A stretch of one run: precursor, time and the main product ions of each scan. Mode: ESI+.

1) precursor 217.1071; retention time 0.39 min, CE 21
#1 (217.1060 100%)
#2 (173.0811 23%)
#3 (155.0705 19%)
#4 (80.0229 7%)
#5 (107.9812 7%)
#6 (97.9495 6%)
#7 (170.0406 6%)
#8 (69.0278 6%)
#9 (176.7831 6%)
#10 (185.9440 6%)

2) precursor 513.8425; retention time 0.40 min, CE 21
#1 (114.9326 100%)
#2 (327.1083 96%)
#3 (140.0014 84%)
#4 (199.1265 83%)
#5 (243.2199 82%)
#6 (76.0937 80%)

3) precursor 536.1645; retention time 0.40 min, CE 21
#1 (203.0858 100%)
#2 (536.1632 41%)
#3 (299.0626 28%)
#4 (281.0514 22%)
#5 (231.7436 17%)
#6 (246.1451 15%)

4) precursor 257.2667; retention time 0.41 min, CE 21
#1 (257.2670 100%)
#2 (203.0855 40%)
#3 (183.0621 8%)
#4 (172.0082 7%)
#5 (74.0634 7%)
#6 (72.8868 6%)
#7 (78.9648 6%)

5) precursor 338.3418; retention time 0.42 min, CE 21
#1 (338.3411 100%)
#2 (203.0851 68%)
#3 (207.8179 12%)
#4 (161.8579 12%)
#5 (108.9199 12%)
#6 (186.8496 12%)
#7 (317.1536 11%)
#8 (185.8629 11%)
#9 (177.9870 10%)

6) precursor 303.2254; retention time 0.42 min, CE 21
#1 (102.1278 100%)
#2 (209.0293 37%)
#3 (146.1669 35%)
#4 (229.9212 34%)
#5 (96.9604 33%)
#6 (256.1593 32%)
#7 (183.7831 30%)

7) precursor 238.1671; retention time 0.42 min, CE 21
#1 (238.1674 100%)
#2 (203.0850 47%)
#3 (132.0889 22%)
#4 (131.0857 18%)
#5 (66.0679 8%)
#6 (143.9867 7%)
#7 (50.9103 7%)
#8 (186.9236 7%)
#9 (144.0201 7%)
#10 (60.8924 6%)

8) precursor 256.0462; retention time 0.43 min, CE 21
#1 (256.0457 100%)
#2 (194.0094 58%)
#3 (224.9918 8%)
#4 (61.9683 8%)
#5 (61.9838 8%)

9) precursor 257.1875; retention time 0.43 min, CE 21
#1 (257.1879 100%)
#2 (129.3655 12%)
#3 (140.7743 11%)
#4 (112.5907 11%)
#5 (120.7063 11%)
#6 (117.5062 11%)
#7 (176.3382 11%)
#8 (50.8236 11%)
#9 (58.3936 10%)
#10 (82.4742 10%)
#11 (53.2317 10%)
#12 (82.1435 9%)
#13 (55.7046 9%)

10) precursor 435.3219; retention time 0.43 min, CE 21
#1 (184.0183 100%)
#2 (415.2734 94%)
#3 (400.7973 94%)
#4 (52.0244 93%)
#5 (319.0629 91%)
#6 (373.9623 86%)

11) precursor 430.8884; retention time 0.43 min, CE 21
#1 (158.9641 100%)
#2 (208.9532 24%)
#3 (408.0388 21%)
#4 (352.9939 21%)
#5 (249.9082 21%)
#6 (360.3188 21%)
#7 (179.2152 19%)
#8 (210.2041 18%)
#9 (212.1254 17%)

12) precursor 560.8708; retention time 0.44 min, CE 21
#1 (158.9640 100%)
#2 (294.8586 51%)
#3 (274.3374 49%)
#4 (367.1873 48%)

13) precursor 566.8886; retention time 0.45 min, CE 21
#1 (203.0854 100%)
#2 (159.7438 16%)
#3 (60.1684 16%)
#4 (60.1414 15%)
#5 (125.0411 15%)
#6 (175.1431 14%)
#7 (115.5735 14%)
#8 (129.4549 14%)
#9 (107.2686 14%)
#10 (120.3632 13%)
#11 (150.4734 13%)

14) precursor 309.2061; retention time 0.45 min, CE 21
#1 (309.2061 100%)
#2 (202.6319 38%)
#3 (60.4588 38%)
#4 (60.3869 38%)
#5 (87.1006 38%)
#6 (124.2907 36%)
#7 (184.6293 34%)
#8 (50.3210 34%)
#9 (75.4353 34%)

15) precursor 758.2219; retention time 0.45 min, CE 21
#1 (758.2209 100%)
#2 (299.0618 27%)
#3 (359.0280 16%)
#4 (415.0363 16%)
#5 (281.0513 13%)
#6 (355.0700 12%)
#7 (203.0856 12%)
#8 (429.0873 11%)
#9 (341.0178 11%)
#10 (503.1079 11%)
#11 (149.0448 10%)
#12 (221.0838 6%)
#13 (295.1034 4%)
#14 (239.0948 4%)

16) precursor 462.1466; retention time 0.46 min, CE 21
#1 (203.0860 100%)
#2 (82.0237 19%)
#3 (402.4360 16%)
#4 (181.1916 15%)
#5 (139.8364 15%)

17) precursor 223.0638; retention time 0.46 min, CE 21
#1 (223.0634 100%)
#2 (112.9781 16%)
#3 (111.9807 15%)
#4 (93.1034 14%)
#5 (173.0228 14%)

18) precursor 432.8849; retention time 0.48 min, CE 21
#1 (203.0852 100%)
#2 (98.9843 31%)
#3 (390.2896 23%)
#4 (115.9709 22%)
#5 (65.0355 21%)
#6 (389.0439 19%)
#7 (272.8725 19%)

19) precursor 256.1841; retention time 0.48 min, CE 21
#1 (256.1841 100%)
#2 (194.0091 11%)
#3 (96.0292 2%)

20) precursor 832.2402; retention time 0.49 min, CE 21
#1 (832.2400 100%)
#2 (355.0694 64%)
#3 (221.0843 14%)
#4 (299.0616 14%)
#5 (415.0375 12%)
#6 (239.0954 10%)
#7 (281.0518 9%)
#8 (341.0168 9%)
#9 (149.0453 8%)
#10 (429.0916 8%)
#11 (376.0347 7%)
#12 (440.0054 6%)
#13 (503.1082 6%)
#14 (448.8220 6%)

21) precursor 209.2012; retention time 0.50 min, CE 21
#1 (209.2011 100%)
#2 (149.0235 2%)
#3 (151.8327 2%)
#4 (187.1745 2%)

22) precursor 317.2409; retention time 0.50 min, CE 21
#1 (102.1278 100%)
#2 (202.0657 41%)
#3 (183.2103 32%)
#4 (194.8357 29%)
#5 (252.8067 25%)
#6 (285.8794 25%)
#7 (124.9909 24%)

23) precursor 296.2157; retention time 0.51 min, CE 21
#1 (296.2156 100%)
#2 (207.1855 40%)
#3 (203.0856 33%)
#4 (125.1073 26%)
#5 (90.9766 19%)
#6 (74.9831 7%)
#7 (185.9608 7%)
#8 (82.8682 7%)
#9 (96.1079 6%)

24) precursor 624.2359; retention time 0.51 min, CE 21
#1 (624.2361 100%)
#2 (221.0840 62%)
#3 (239.0940 39%)
#4 (90.8794 37%)
#5 (546.8127 37%)
#6 (218.0405 35%)
#7 (496.9581 33%)
#8 (215.0679 31%)
#9 (194.9487 30%)

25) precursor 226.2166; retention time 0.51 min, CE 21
#1 (226.2164 100%)
#2 (154.1590 24%)
#3 (90.9767 16%)
#4 (83.0275 10%)
#5 (103.8880 10%)
#6 (139.1163 10%)
#7 (70.0657 9%)
#8 (134.9169 9%)

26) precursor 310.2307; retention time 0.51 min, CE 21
#1 (310.2316 100%)
#2 (207.1854 45%)
#3 (125.1072 24%)
#4 (266.2387 21%)
#5 (152.9380 20%)
#6 (58.9879 20%)
#7 (97.0886 18%)

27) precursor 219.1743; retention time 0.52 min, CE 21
#1 (219.1741 100%)
#2 (150.8729 6%)

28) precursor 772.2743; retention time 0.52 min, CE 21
#1 (772.2797 100%)
#2 (471.9862 62%)
#3 (145.9011 59%)
#4 (104.0407 56%)
#5 (198.1102 53%)
#6 (158.9819 51%)
#7 (107.0834 50%)

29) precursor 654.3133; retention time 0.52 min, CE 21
#1 (202.0779 100%)
#2 (549.2322 19%)
#3 (390.1036 19%)
#4 (291.8856 18%)
#5 (135.1677 18%)
#6 (91.9524 17%)
#7 (134.1216 16%)
#8 (376.6549 16%)

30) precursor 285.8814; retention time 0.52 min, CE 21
#1 (202.0776 100%)
#2 (285.8809 32%)
#3 (203.0853 19%)
#4 (215.9226 16%)
#5 (230.7580 15%)
#6 (236.0171 15%)

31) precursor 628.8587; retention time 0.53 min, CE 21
#1 (202.0776 100%)
#2 (356.9089 39%)
#3 (510.7860 30%)
#4 (190.7789 26%)
#5 (203.0821 25%)
#6 (594.8286 25%)
#7 (324.3800 24%)
#8 (405.7856 24%)
#9 (261.2625 23%)

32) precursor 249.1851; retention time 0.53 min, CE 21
#1 (249.1832 100%)
#2 (202.0782 78%)
#3 (203.0844 24%)
#4 (204.8799 18%)
#5 (75.0465 16%)

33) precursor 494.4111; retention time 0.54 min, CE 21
#1 (202.0776 100%)
#2 (203.0830 25%)
#3 (121.1114 22%)
#4 (195.1934 21%)
#5 (382.1190 21%)
#6 (132.1014 21%)
#7 (104.9918 20%)
#8 (93.9222 17%)
#9 (146.0876 17%)

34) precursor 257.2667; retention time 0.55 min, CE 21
#1 (257.2672 100%)
#2 (202.0776 43%)
#3 (93.0144 9%)
#4 (89.9771 9%)
#5 (254.9552 9%)
#6 (216.1554 8%)
#7 (122.9368 8%)

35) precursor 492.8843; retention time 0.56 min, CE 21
#1 (102.1277 100%)
#2 (202.0779 45%)
#3 (158.9641 21%)
#4 (492.8813 15%)
#5 (236.2154 9%)
#6 (356.9079 9%)
#7 (132.8955 9%)
#8 (132.8293 8%)
#9 (86.8733 8%)
#10 (327.3106 8%)

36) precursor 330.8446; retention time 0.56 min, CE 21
#1 (202.0777 100%)
#2 (203.0846 42%)
#3 (321.7161 24%)
#4 (303.0359 23%)
#5 (273.1015 23%)
#6 (221.1251 21%)
#7 (151.0794 20%)
#8 (299.1970 20%)

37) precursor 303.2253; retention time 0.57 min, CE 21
#1 (102.1278 100%)
#2 (71.7318 26%)
#3 (252.4075 26%)
#4 (59.8497 24%)
#5 (145.9442 24%)
#6 (56.1654 23%)
#7 (50.3278 23%)
#8 (63.8085 23%)
#9 (83.9272 22%)
#10 (59.6340 22%)
#11 (142.4597 21%)
#12 (145.6600 21%)
#13 (70.5592 20%)

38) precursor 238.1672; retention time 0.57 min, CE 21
#1 (238.1670 100%)
#2 (203.0850 56%)
#3 (131.0855 21%)
#4 (132.0890 15%)
#5 (54.0273 8%)
#6 (108.1172 8%)
#7 (64.0594 7%)
#8 (116.1397 7%)
#9 (65.0685 7%)

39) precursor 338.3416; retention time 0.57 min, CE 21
#1 (338.3419 100%)
#2 (231.0239 11%)
#3 (294.7457 10%)
#4 (141.0686 10%)
#5 (194.1844 10%)
#6 (103.9045 9%)

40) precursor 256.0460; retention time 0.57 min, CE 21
#1 (256.0459 100%)
#2 (194.0092 63%)
#3 (109.0732 9%)
#4 (73.0273 9%)

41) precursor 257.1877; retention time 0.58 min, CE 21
#1 (257.1874 100%)
#2 (213.7584 12%)
#3 (71.0572 12%)
#4 (89.0438 11%)

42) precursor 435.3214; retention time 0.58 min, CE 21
#1 (277.9391 100%)
#2 (149.0798 99%)
#3 (224.2310 89%)
#4 (68.9408 83%)

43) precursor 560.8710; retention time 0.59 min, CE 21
#1 (364.7014 100%)
#2 (240.1525 99%)
#3 (112.0722 97%)
#4 (532.7659 91%)
#5 (113.8472 90%)
#6 (448.3595 89%)
#7 (436.8096 89%)
#8 (526.5721 86%)
#9 (554.7881 80%)
#10 (174.0908 76%)

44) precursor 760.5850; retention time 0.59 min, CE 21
#1 (203.0850 100%)
#2 (299.0618 54%)
#3 (300.0622 35%)
#4 (202.0656 28%)
#5 (355.0699 24%)
#6 (416.0399 23%)
#7 (505.1051 23%)
#8 (760.5818 23%)
#9 (241.0924 17%)
#10 (184.0739 16%)
#11 (223.0818 16%)
#12 (285.0081 15%)
#13 (178.8338 15%)
#14 (283.0477 15%)

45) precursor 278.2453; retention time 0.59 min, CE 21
#1 (278.2458 100%)
#2 (149.0233 98%)
#3 (90.9766 66%)
#4 (66.0612 53%)
#5 (89.0021 50%)
#6 (113.0578 50%)
#7 (86.9334 41%)

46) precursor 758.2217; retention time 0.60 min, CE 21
#1 (758.2219 100%)
#2 (299.0618 29%)
#3 (503.1060 15%)
#4 (359.0284 13%)
#5 (429.0882 13%)
#6 (281.0517 12%)
#7 (221.0847 11%)
#8 (415.0375 11%)
#9 (355.0698 10%)
#10 (341.0181 9%)
#11 (149.0449 8%)
#12 (239.0954 4%)
#13 (225.0427 4%)
#14 (344.9750 4%)

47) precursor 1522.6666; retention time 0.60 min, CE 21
#1 (203.0853 100%)
#2 (871.6538 14%)
#3 (186.0702 13%)
#4 (274.3100 12%)
#5 (204.6747 11%)

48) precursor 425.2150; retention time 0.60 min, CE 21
#1 (425.2159 100%)
#2 (158.9644 83%)
#3 (270.9570 24%)
#4 (56.9871 24%)
#5 (108.0057 23%)
#6 (281.8022 20%)

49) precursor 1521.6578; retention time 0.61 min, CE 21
#1 (1411.0302 100%)
#2 (1341.8445 93%)
#3 (1088.8043 92%)
#4 (438.1432 92%)
#5 (331.1613 91%)
#6 (248.8801 90%)
#7 (515.2571 88%)
#8 (881.0698 86%)
#9 (1422.6075 86%)
#10 (151.6918 82%)
#11 (482.9183 81%)
#12 (352.8568 79%)
#13 (202.0044 79%)
#14 (681.7020 77%)

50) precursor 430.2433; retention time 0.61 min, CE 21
#1 (158.9641 100%)
#2 (430.2448 76%)
#3 (427.1031 40%)
#4 (383.1087 37%)
#5 (360.0283 36%)
#6 (349.2869 35%)
#7 (63.8941 32%)

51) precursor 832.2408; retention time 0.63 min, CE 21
#1 (832.2411 100%)
#2 (355.0697 60%)
#3 (299.0626 18%)
#4 (415.0351 11%)
#5 (429.0891 9%)
#6 (281.0520 9%)
#7 (221.0843 7%)
#8 (695.4945 7%)
#9 (239.0951 7%)
#10 (326.8837 6%)
#11 (359.2547 6%)
#12 (479.8678 6%)
#13 (588.1353 6%)
#14 (264.7221 6%)

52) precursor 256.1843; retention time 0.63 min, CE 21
#1 (256.1841 100%)
#2 (194.0091 10%)
#3 (189.2249 2%)
#4 (180.2276 2%)
#5 (231.0171 1%)

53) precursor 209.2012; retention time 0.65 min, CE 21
#1 (209.2011 100%)
#2 (102.0478 2%)
#3 (123.1418 2%)
#4 (156.1235 2%)
#5 (185.1339 2%)

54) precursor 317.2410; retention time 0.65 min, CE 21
#1 (102.1277 100%)
#2 (299.1609 33%)
#3 (293.2809 22%)
#4 (59.0873 18%)

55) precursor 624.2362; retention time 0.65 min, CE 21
#1 (203.0850 100%)
#2 (624.2356 64%)
#3 (202.0657 38%)
#4 (221.0836 33%)
#5 (239.0952 28%)
#6 (295.1030 28%)
#7 (299.0604 25%)
#8 (163.9123 24%)
#9 (369.1228 24%)
#10 (322.8949 23%)
#11 (619.2855 22%)
#12 (101.9677 20%)
#13 (119.8915 19%)
#14 (104.9823 19%)

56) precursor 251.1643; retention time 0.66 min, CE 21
#1 (203.0860 100%)
#2 (251.1636 64%)
#3 (98.9845 18%)
#4 (87.8854 14%)
#5 (231.9705 13%)
#6 (238.1743 13%)
#7 (242.2239 12%)

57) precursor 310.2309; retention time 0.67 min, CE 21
#1 (203.0851 100%)
#2 (310.2310 95%)
#3 (207.1858 41%)
#4 (125.1073 21%)
#5 (75.8798 16%)
#6 (80.0441 14%)
#7 (288.0562 14%)

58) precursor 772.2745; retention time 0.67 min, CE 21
#1 (772.2774 100%)
#2 (282.2799 59%)
#3 (371.3701 57%)
#4 (559.2802 55%)
#5 (128.0367 53%)

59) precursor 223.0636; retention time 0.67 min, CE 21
#1 (203.0852 100%)
#2 (223.0638 99%)
#3 (207.0328 33%)
#4 (149.0233 26%)
#5 (187.0698 20%)
#6 (115.0645 19%)
#7 (137.9095 17%)
#8 (128.1676 17%)

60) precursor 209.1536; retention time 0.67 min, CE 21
#1 (209.2012 100%)
#2 (209.1535 13%)
#3 (209.1166 7%)
#4 (209.1317 6%)
#5 (209.0960 4%)
#6 (209.1647 3%)

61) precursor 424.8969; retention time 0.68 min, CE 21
#1 (203.0853 100%)
#2 (158.9644 58%)
#3 (424.8969 30%)
#4 (288.9226 17%)
#5 (90.9769 17%)
#6 (78.0842 13%)
#7 (293.7994 13%)
#8 (53.0340 13%)
#9 (132.0080 13%)

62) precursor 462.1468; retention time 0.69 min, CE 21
#1 (76.0005 100%)
#2 (331.0116 98%)
#3 (214.8447 95%)
#4 (409.8951 95%)
#5 (81.1105 95%)
#6 (51.8993 89%)
#7 (75.9691 86%)
#8 (60.0629 86%)

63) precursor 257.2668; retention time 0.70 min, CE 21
#1 (257.2669 100%)
#2 (203.0856 39%)
#3 (83.9174 9%)

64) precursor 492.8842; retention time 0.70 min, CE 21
#1 (102.1277 100%)
#2 (158.9641 24%)
#3 (466.2285 9%)
#4 (432.1977 9%)
#5 (289.9740 8%)
#6 (95.1219 8%)

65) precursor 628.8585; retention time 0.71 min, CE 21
#1 (203.0861 100%)
#2 (530.3472 26%)
#3 (158.9641 24%)
#4 (307.0543 23%)
#5 (356.9078 22%)
#6 (90.0897 22%)
#7 (95.9717 22%)
#8 (191.0029 21%)

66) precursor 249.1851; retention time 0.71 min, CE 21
#1 (249.1842 100%)
#2 (161.0960 16%)
#3 (154.9552 14%)
#4 (201.7776 12%)

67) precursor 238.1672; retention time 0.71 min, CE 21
#1 (238.1669 100%)
#2 (203.0858 34%)
#3 (131.0859 23%)
#4 (132.0887 10%)
#5 (87.1201 9%)
#6 (67.0377 7%)
#7 (73.9497 6%)

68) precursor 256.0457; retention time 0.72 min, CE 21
#1 (256.0458 100%)
#2 (194.0094 66%)
#3 (203.0851 46%)
#4 (50.9211 10%)
#5 (234.0924 9%)
#6 (58.8958 8%)

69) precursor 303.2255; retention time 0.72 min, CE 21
#1 (102.1277 100%)
#2 (151.9493 33%)
#3 (97.0691 29%)
#4 (60.9281 28%)
#5 (171.0209 28%)

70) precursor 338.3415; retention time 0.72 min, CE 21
#1 (338.3418 100%)
#2 (152.8387 12%)
#3 (178.8659 12%)
#4 (163.9531 11%)
#5 (57.9779 10%)

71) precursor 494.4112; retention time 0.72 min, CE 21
#1 (323.2096 100%)
#2 (82.0176 87%)
#3 (410.2493 81%)
#4 (232.9159 80%)

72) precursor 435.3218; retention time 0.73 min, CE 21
#1 (203.0854 100%)
#2 (275.9656 23%)
#3 (118.9088 22%)
#4 (147.1444 20%)
#5 (301.8395 20%)
#6 (122.9073 20%)

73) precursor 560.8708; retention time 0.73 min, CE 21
#1 (203.0858 100%)
#2 (158.9641 23%)
#3 (157.2006 20%)
#4 (317.9700 19%)
#5 (99.1042 19%)
#6 (211.9990 19%)
#7 (373.2785 19%)
#8 (99.0787 18%)
#9 (323.0819 17%)

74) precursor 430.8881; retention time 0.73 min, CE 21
#1 (202.0777 100%)
#2 (158.9641 98%)
#3 (98.9840 38%)
#4 (203.0848 25%)
#5 (177.9104 25%)
#6 (267.9004 24%)
#7 (216.9418 24%)
#8 (169.8797 24%)
#9 (158.1395 23%)
#10 (121.8442 23%)
#11 (230.8763 21%)

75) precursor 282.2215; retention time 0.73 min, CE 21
#1 (202.0777 100%)
#2 (282.2212 88%)
#3 (203.0845 26%)
#4 (90.9766 24%)
#5 (200.2511 17%)

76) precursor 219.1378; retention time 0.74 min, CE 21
#1 (202.0775 100%)
#2 (219.1382 63%)
#3 (143.8467 21%)
#4 (203.0816 20%)
#5 (184.9126 16%)
#6 (83.0010 16%)
#7 (138.9086 15%)

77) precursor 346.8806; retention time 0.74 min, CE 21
#1 (202.0778 100%)
#2 (203.0818 24%)
#3 (80.9480 16%)
#4 (218.8438 16%)
#5 (271.1476 15%)
#6 (346.8824 15%)
#7 (277.9812 14%)
#8 (106.8700 14%)

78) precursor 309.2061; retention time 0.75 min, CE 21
#1 (202.0773 100%)
#2 (309.2050 44%)
#3 (241.2535 27%)
#4 (60.9446 21%)
#5 (52.9248 20%)

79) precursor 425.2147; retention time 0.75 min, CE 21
#1 (202.0773 100%)
#2 (158.9641 93%)
#3 (425.2151 88%)
#4 (288.9228 30%)
#5 (238.2076 24%)
#6 (64.9776 22%)
#7 (109.0771 22%)
#8 (346.9976 22%)
#9 (50.9488 20%)

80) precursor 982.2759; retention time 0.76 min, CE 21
#1 (202.0773 100%)
#2 (203.0854 25%)
#3 (982.2781 24%)
#4 (106.0340 18%)
#5 (600.8294 17%)
#6 (696.9873 17%)
#7 (460.3688 16%)

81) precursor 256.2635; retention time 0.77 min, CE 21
#1 (256.2635 100%)
#2 (194.0092 12%)
#3 (202.0780 6%)
#4 (203.0848 2%)
#5 (129.9659 1%)
#6 (76.9798 1%)

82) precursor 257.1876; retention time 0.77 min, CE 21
#1 (257.1875 100%)
#2 (202.0776 65%)
#3 (201.1860 12%)
#4 (238.0793 11%)
#5 (216.0237 10%)
#6 (240.2529 10%)

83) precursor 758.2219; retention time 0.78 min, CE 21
#1 (758.2211 100%)
#2 (299.0614 27%)
#3 (355.0699 14%)
#4 (359.0281 13%)
#5 (415.0367 13%)
#6 (429.0879 10%)
#7 (503.1075 10%)
#8 (281.0511 9%)
#9 (239.0948 7%)
#10 (149.0446 6%)
#11 (225.0433 5%)
#12 (184.0729 4%)
#13 (167.0552 3%)
#14 (344.9772 3%)

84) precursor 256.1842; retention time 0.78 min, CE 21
#1 (256.1841 100%)
#2 (194.0091 11%)
#3 (102.8799 2%)

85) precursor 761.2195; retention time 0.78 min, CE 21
#1 (761.2213 100%)
#2 (184.0737 27%)
#3 (301.0600 12%)
#4 (299.0629 11%)
#5 (231.2912 11%)
#6 (129.1046 9%)

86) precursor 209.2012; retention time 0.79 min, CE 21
#1 (209.2011 100%)
#2 (102.0026 2%)
#3 (62.8956 2%)
#4 (108.9900 2%)

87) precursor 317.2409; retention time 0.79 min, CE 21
#1 (203.0857 100%)
#2 (102.1278 37%)
#3 (83.0368 14%)
#4 (106.9811 12%)
#5 (299.1629 12%)
#6 (83.9562 11%)

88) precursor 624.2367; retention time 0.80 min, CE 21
#1 (203.0855 100%)
#2 (624.2347 52%)
#3 (221.0850 26%)
#4 (179.9734 15%)
#5 (222.1628 13%)
#6 (561.8131 12%)
#7 (71.9135 12%)
#8 (299.0631 11%)
#9 (126.8950 11%)
#10 (141.8869 11%)
#11 (180.0027 11%)

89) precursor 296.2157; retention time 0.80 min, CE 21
#1 (296.2154 100%)
#2 (203.0855 55%)
#3 (207.1854 37%)
#4 (125.1073 20%)
#5 (90.9769 14%)
#6 (51.0675 6%)
#7 (113.9858 5%)
#8 (237.0852 5%)

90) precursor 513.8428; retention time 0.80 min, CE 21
#1 (507.6898 100%)
#2 (125.1225 98%)
#3 (226.2789 89%)
#4 (134.1720 82%)
#5 (295.8991 80%)
#6 (501.8498 80%)
#7 (258.0831 78%)

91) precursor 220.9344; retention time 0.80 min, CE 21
#1 (90.9768 100%)
#2 (185.0173 31%)
#3 (148.0303 31%)

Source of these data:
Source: Homo sapiens; human cytomegalovirus
Instrument: Thermo Orbitrap Exploris 240
Study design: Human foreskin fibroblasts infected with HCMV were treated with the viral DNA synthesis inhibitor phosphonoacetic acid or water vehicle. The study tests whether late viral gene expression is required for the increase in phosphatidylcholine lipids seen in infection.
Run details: material: cultured primary fibroblast cells; method: positive mode, reversed phase C18; treatment: HCMV infection with vehicle (water); time: 72 hours post infection; strain: primary human foreskin fibroblasts (HFF)
Title: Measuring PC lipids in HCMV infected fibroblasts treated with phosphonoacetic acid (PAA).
